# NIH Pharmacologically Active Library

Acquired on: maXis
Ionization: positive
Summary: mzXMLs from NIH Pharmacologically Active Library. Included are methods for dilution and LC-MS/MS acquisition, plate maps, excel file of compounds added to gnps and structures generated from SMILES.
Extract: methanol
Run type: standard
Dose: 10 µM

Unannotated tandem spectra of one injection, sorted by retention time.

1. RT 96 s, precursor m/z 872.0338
829.978:100 418.931:43 441.920:34 376.794:32 596.054:27 831.994:25 564.817:24 651.870:24 829.793:24 459.783:21 830.969:19 787.630:17 831.422:17 313.193:13 832.473:11 827.839:8

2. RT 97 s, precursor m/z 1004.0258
943.983:100 159.063:30 603.037:28 922.030:26 945.154:26 511.812:25 670.745:23 671.849:23 714.923:23 789.011:21 944.997:21 430.935:21 699.832:21 818.702:21 944.823:21 676.826:18 628.794:17 816.289:17 713.965:17 745.888:17 937.886:17 945.998:17 881.987:15 948.694:14 901.989:13 789.956:10 875.868:9 512.619:8 948.062:8 512.655:6

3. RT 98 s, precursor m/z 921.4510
789.987:100 677.976:46 565.964:35 321.928:24 790.996:23 678.963:15 545.954:10 453.953:10 247.934:9 657.955:9 566.976:8 808.011:8 431.953:8 675.975:7 268.923:7 451.960:7 523.954:6 411.948:6 250.913:6 655.975:6 175.990:6 330.967:6 433.943:6 474.936:6 291.941:5 299.931:5 238.954:5 769.969:5 78.894:5 454.950:5 581.189:5 679.973:5 319.930:5 564.938:5 567.953:5 909.176:5

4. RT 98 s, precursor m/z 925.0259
922.009:100 923.012:34 789.990:11 677.970:9 565.964:5 790.999:4 566.950:3 454.941:3 678.970:3 433.945:3 657.979:2 922.860:2 545.956:2 321.927:2

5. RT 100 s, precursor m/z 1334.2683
413.268:100 301.146:29 415.262:26 156.090:23 318.833:19 244.934:16 189.014:15 414.262:15 289.757:15 334.890:14 300.141:14 313.355:14 302.148:13 138.963:13 873.172:13 227.958:12 187.058:11 394.324:11 414.094:11 1202.840:11 943.961:10 303.360:10 143.957:9 1011.517:9 738.768:9 876.970:9 370.914:9 574.818:8 807.963:7 944.022:7 1102.777:6 417.995:5 902.664:4 414.495:4 414.827:3

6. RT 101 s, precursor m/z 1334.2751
413.267:100 414.273:48 301.140:26 415.279:23 172.010:18 200.160:18 360.859:17 1084.505:16 277.096:14 439.785:14 193.210:12 716.174:12 378.941:11 417.275:10 588.318:10 1252.016:10 958.089:10 228.920:9 689.497:9 1029.720:9 419.966:8 185.003:7 414.482:7 446.118:7 393.407:7 1163.585:7 414.008:6 304.157:5

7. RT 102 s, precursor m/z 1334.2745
413.262:100 414.276:91 301.152:43 359.688:23 1224.548:22 731.638:20 187.232:19 189.021:19 341.007:19 1018.669:18 409.461:17 197.097:17 747.594:15 413.980:15 432.250:15 506.871:15 413.887:14 417.238:14 414.146:14 921.967:14 301.126:13 351.216:13 1060.520:13 302.134:13 786.993:13 1133.596:12 287.110:11 415.723:10 945.985:9 415.271:8 517.388:8 1081.833:8 764.785:8 189.234:7 407.683:7 874.119:7

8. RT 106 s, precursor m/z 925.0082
922.008:100 923.014:34 789.993:13 677.975:10 565.966:5 247.932:4 453.947:4 790.993:3 678.977:2

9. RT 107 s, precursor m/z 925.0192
922.010:100 923.012:34 789.987:15 677.972:9 565.962:5 453.944:5 790.990:3 657.977:3 678.979:3 545.963:3 247.930:3 433.943:2 321.925:2

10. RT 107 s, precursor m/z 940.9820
298.739:100 246.719:65 376.465:65 451.494:65 902.014:61 442.510:59 486.293:50 550.819:49 677.908:42 376.836:38 476.764:36 481.491:34 676.432:34 486.026:31 790.526:31 287.343:30 485.061:27 484.386:18 798.796:16 929.257:15 727.601:12

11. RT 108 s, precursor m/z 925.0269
922.010:100 923.010:22 789.991:15 677.976:13 321.934:5 565.964:4 453.948:3 790.995:3 247.937:3 341.938:3 431.950:3 433.948:2 925.013:2 254.974:2

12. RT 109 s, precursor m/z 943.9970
943.998:100 211.883:15 507.494:13 635.836:12 395.475:12 271.037:11 561.850:11 424.444:11 424.986:11 568.294:11 95.006:11 442.477:11 551.758:11 785.771:11 244.293:10 530.595:10 480.993:10 418.076:10 632.833:9 941.455:9 411.800:9 107.970:9 234.266:9 634.722:9 652.591:8 339.935:8 881.927:8 565.981:8 828.446:7 657.983:7 790.979:7 927.535:6 770.012:6 921.948:6 132.996:5 628.121:5

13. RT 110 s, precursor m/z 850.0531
807.994:100 808.991:23 675.986:15 155.981:14 350.992:12 695.963:11 359.945:11 175.983:11 393.866:10 461.008:10 216.951:10 523.941:10 655.972:10 647.203:10 776.926:9 248.912:9 319.953:9 509.725:9 676.972:9 247.930:9 460.970:9 505.000:9 352.982:9 714.157:8 725.804:8 215.962:8 293.912:8 542.517:8 563.980:8 791.635:8 391.251:7 813.074:7 451.947:7 652.663:7 693.963:7 792.996:7

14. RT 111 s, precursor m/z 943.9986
943.985:100 507.494:36 442.477:32 498.855:32 132.992:31 282.124:30 498.491:30 920.154:30 677.944:29 424.485:28 790.022:28 565.962:26 791.214:26 505.147:26 480.486:25 685.062:24 313.228:23 628.684:22 718.423:22 639.932:21 687.299:21 763.993:21 829.139:20 856.002:20 789.970:20 711.128:19 939.361:18 566.057:18 594.247:18 852.320:18 453.950:17 508.759:17 800.985:14 902.008:13 395.475:12 659.994:12

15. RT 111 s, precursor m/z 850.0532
808.000:100 809.004:34 675.982:34 543.956:23 431.948:21 235.950:20 677.012:20 622.715:20 95.018:19 307.876:18 466.894:18 451.961:17 452.958:17 576.861:17 563.965:17 287.988:16 267.933:16 563.973:16 524.939:16 695.930:16 218.970:15 655.975:15 790.011:15 408.358:15 722.734:14 798.672:14 248.924:14 458.955:14 472.795:14 249.902:13 265.988:13 568.982:13 318.140:13 468.288:13 523.955:13 695.993:13

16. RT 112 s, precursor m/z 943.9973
943.991:100 442.496:18 241.993:17 566.009:17 841.541:17 433.115:16 488.758:15 657.966:15 452.844:14 489.498:14 498.495:14 499.006:13 226.958:13 480.469:13 935.370:13 162.909:13 424.461:13 677.973:13 434.491:12 614.128:11 384.876:11 373.236:11 789.954:11 922.008:11 565.971:10 910.958:10 545.967:10 566.961:10 941.974:10 507.916:10 556.457:10 107.970:9 925.462:9 902.018:9 838.916:9 601.347:8

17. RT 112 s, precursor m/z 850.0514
808.004:100 359.956:20 399.291:14 808.996:13 345.366:12 461.989:12 521.029:11 319.935:11 566.938:10 555.030:10 227.930:10 421.975:9 504.946:9 675.960:9 850.049:9 299.917:9 411.921:8 583.972:8 675.971:8 221.954:7 436.943:7 490.970:7 563.976:7 668.700:7 808.800:7 153.986:7 234.994:7 276.966:7 469.935:7 508.939:7 642.407:7 693.800:7 695.709:7 779.413:7 810.975:7 811.066:7

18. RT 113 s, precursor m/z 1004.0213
943.995:100 154.105:37 928.947:34 770.023:29 167.983:28 944.955:28 413.267:26 944.615:26 134.998:26 530.728:25 945.104:23 605.091:20 921.954:20 534.964:19 625.634:18 790.989:16 845.929:16 676.955:14 948.147:13 909.901:12 827.890:11 552.417:9 487.048:4

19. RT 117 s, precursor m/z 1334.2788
413.267:100 414.268:70 415.273:38 301.146:29 208.180:24 217.262:20 331.820:20 944.021:18 192.070:17 199.901:17 800.574:17 365.175:17 346.862:15 416.263:15 413.342:14 1051.995:14 349.833:13 431.919:13 669.127:12 332.788:10 894.669:10 1268.549:9 433.492:9 274.877:9 387.359:9 827.318:9 1192.480:8 242.901:8 396.826:8 412.689:8 417.055:8 712.896:8 582.703:6 408.041:5 1049.988:5 679.640:3

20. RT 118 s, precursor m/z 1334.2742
413.264:100 414.279:31 747.709:14 760.970:14 415.271:14 255.232:12 305.227:11 350.873:11 762.124:11 922.008:11 724.780:11 189.102:10 342.667:9 640.738:9 301.159:8 953.493:8 379.100:7 246.988:7 943.978:6 413.199:6 477.772:6 719.939:6 407.377:4

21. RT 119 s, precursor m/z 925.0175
922.011:100 923.010:37 789.992:11 677.975:9 565.964:5 321.928:3 790.997:3 678.970:2 453.948:2 433.940:2

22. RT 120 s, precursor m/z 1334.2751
413.266:100 318.697:18 414.274:18 330.262:16 200.789:14 401.370:13 612.713:12 900.178:12 415.259:12 302.137:11 465.235:11 1057.599:11 396.841:11 342.210:10 944.028:10 737.313:10 499.812:10 918.211:10 1010.536:9 802.699:9 451.807:9 414.186:8 416.681:8 416.852:7 668.669:6 408.443:6 944.957:6 840.254:5 418.939:4 736.362:4 418.829:4 839.954:3 922.021:3 415.459:2 1106.481:2

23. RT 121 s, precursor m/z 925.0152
922.008:100 923.012:28 789.993:14 677.973:8 565.966:6 678.976:4 454.934:3 453.952:3 247.934:3 321.930:3 566.959:3 433.943:3 790.994:3

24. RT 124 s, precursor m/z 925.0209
922.010:100 923.015:29 789.986:12 677.980:11 565.959:5 790.989:3 678.985:3 545.955:3

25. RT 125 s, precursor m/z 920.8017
789.991:100 677.977:82 565.960:39 453.951:23 433.943:21 790.991:17 678.975:16 248.918:13 545.951:13 247.934:12 321.926:11 454.940:10 411.951:10 175.988:10 675.986:9 566.956:8 657.968:7 341.939:7 543.966:7 339.951:7 451.945:6 769.987:6 564.013:6 431.948:6 679.938:6 342.926:6 238.956:6 229.918:5 462.978:5 250.916:5 455.938:5 655.983:5 166.027:5 256.964:5 790.866:5 679.971:4

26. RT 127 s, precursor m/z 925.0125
922.009:100 923.009:36 789.991:11 677.971:9 790.999:4 321.930:4 565.962:3 678.983:3 925.016:3 433.944:2 247.933:2 453.954:2

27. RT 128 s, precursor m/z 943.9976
943.992:100 940.991:21 941.455:19 820.143:18 929.852:18 448.884:18 424.965:17 565.981:17 424.477:16 633.905:16 463.816:14 341.842:14 498.029:14 901.970:14 498.478:13 59.088:13 626.790:12 301.373:12 587.561:11 607.669:11 288.160:10 458.946:10 532.839:10 768.643:10 829.999:10 778.496:9 329.236:9 413.009:8 513.755:8 869.635:8 554.210:8 517.750:8 931.698:8 615.421:7

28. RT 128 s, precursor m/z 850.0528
807.995:100 319.924:17 175.987:12 234.964:12 543.231:12 473.683:12 563.980:10 472.770:10 696.004:10 289.950:9 299.931:9 675.986:9 482.937:9 583.964:9 635.936:9 666.741:9 412.936:8 544.011:8 749.054:8 238.956:8 319.949:8 543.967:8 809.123:8 411.930:8 809.002:8 809.995:8 228.009:7 431.940:7 693.968:7 705.381:7 297.121:7 636.981:7 345.913:7 506.840:7 655.330:7 595.801:7

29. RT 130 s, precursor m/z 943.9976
480.478:100 508.001:98 662.308:86 926.529:82 532.785:81 830.068:75 901.965:75 694.771:74 780.108:74 694.215:72 299.931:70 442.485:70 433.136:68 942.243:68 115.033:67 498.502:67 509.042:60 366.896:58 708.742:58 714.716:58 471.948:56 657.951:56 647.259:54 518.865:53 545.972:53 508.742:51 677.986:49 675.620:47 773.634:47 773.701:47 856.754:47 480.099:46 413.268:44 790.012:44 902.003:42 643.260:40

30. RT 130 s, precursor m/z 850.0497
807.999:100 808.984:42 563.957:23 524.967:21 809.991:21 288.015:20 675.974:18 635.977:18 585.807:17 544.443:17 139.985:16 391.946:14 732.948:14 580.649:13 236.973:13 520.735:13 583.962:12 175.993:12 411.938:12 470.950:12 521.066:12 655.976:12 397.845:12 570.774:11 180.983:11 337.946:11 397.000:11 523.974:11 371.969:11 431.945:11 451.959:11 279.916:11 329.963:11 370.974:11 340.920:10 455.453:10

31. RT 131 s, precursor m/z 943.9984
943.995:100 678.987:27 455.202:21 463.893:21 480.984:20 424.477:18 442.469:17 507.903:17 536.461:17 665.765:16 452.891:16 480.478:15 657.967:15 479.990:15 677.991:15 770.013:15 585.975:13 789.989:13 566.815:13 548.076:12 694.891:12 550.539:12 498.507:12 675.755:12 705.038:12 710.529:12 902.031:12 469.931:11 923.539:9 922.015:9 108.142:7 795.015:7 709.691:5 302.857:3

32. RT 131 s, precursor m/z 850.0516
808.000:100 809.005:45 563.971:30 694.007:26 329.251:23 564.969:21 466.447:19 545.944:19 245.938:19 523.969:19 678.976:19 368.981:18 476.842:18 513.944:18 432.950:17 247.936:17 175.990:16 228.165:16 258.972:16 354.259:16 617.833:16 339.933:16 639.238:16 573.983:15 452.929:15 716.792:15 328.958:14 441.987:14 491.045:14 656.997:14 807.070:14 810.024:13 484.859:13 677.986:13 411.062:12 478.704:12

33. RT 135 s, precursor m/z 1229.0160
1229.002:100 960.524:63 956.593:54 576.723:52 238.848:50 696.912:45 501.852:43 1097.958:42 301.200:41 945.986:41 307.230:40 922.051:40 134.996:37 943.955:37 1096.987:37 740.987:34 825.619:32 845.958:32 650.707:31 307.160:30 872.943:28 985.956:26 1099.013:26 853.291:10

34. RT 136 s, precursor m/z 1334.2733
413.266:100 414.272:41 301.144:35 415.263:32 846.948:24 247.864:21 392.879:20 156.949:18 905.225:18 416.356:18 378.852:17 872.496:17 880.657:17 923.031:14 267.051:13 412.431:13 689.524:13 345.658:12 414.239:12 480.932:12 943.985:12 337.862:11 495.106:11 680.683:11 1014.792:11 397.881:10 863.437:9 427.110:9 416.413:8 414.000:8 416.109:4

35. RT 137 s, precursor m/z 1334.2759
413.263:100 414.270:18 415.262:17 726.464:15 348.316:14 301.147:12 171.001:12 414.377:11 769.985:10 166.043:10 759.061:9 164.914:9 363.948:9 416.259:9 1136.441:9 229.951:9 431.283:9 764.775:8 145.958:8 355.826:8 977.569:8 413.037:7 726.775:7 921.995:7 332.825:6 408.499:6 415.111:6 1286.255:6 297.983:6 431.837:5 432.412:5 455.525:5 614.725:5 480.469:4 1311.395:4 1084.061:4

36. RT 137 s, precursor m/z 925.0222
922.010:100 923.014:31 677.973:11 789.983:8 678.973:4 321.924:4 453.945:4 565.951:4 545.961:3 791.003:3 790.991:2 250.916:2 925.030:2 229.924:2

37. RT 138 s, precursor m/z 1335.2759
413.265:100 414.271:47 415.245:26 433.318:20 415.273:19 148.038:16 727.081:16 301.141:15 944.010:15 324.225:14 302.155:14 401.785:13 189.015:13 364.194:13 1187.702:12 943.942:11 1194.151:11 606.213:10 693.984:10 736.038:10 879.730:10 229.749:9 415.013:9 326.016:8 831.674:8 922.039:8 944.976:8 805.165:7 935.170:7 959.969:7 1050.492:4 413.863:4 323.194:3

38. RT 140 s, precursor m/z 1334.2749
413.263:100 301.140:40 414.272:29 414.312:18 209.814:18 302.148:18 415.025:18 231.054:16 387.869:15 431.270:15 415.253:15 415.282:15 431.952:15 716.701:15 413.915:14 656.385:14 404.042:14 1152.046:14 189.014:14 416.876:14 126.025:13 460.948:12 1298.848:12 592.948:12 412.908:11 413.215:11 498.740:11 720.644:11 254.860:11 1152.971:11 1216.754:11 417.015:11 794.824:10 972.019:10 1036.969:10 853.192:10

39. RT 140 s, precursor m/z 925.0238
922.008:100 923.008:24 789.984:13 677.974:7 565.965:5 321.929:4 790.975:4 678.966:3 433.936:3 339.941:3 454.947:2 790.999:2 655.994:2 675.982:2

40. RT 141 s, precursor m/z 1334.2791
413.264:100 414.263:36 301.143:26 323.233:16 866.615:16 341.232:16 412.103:14 418.398:13 588.715:13 1056.047:13 178.010:12 455.300:12 109.055:12 641.585:12 1061.642:12 295.152:12 413.126:12 415.285:11 49.975:11 175.035:11 537.720:10 863.554:10 416.377:10 1059.354:10 170.996:10 892.688:9 418.337:9 706.920:9 922.033:9 316.821:8 564.746:8 413.082:8 662.728:8 1143.900:8 1266.580:8 884.903:8
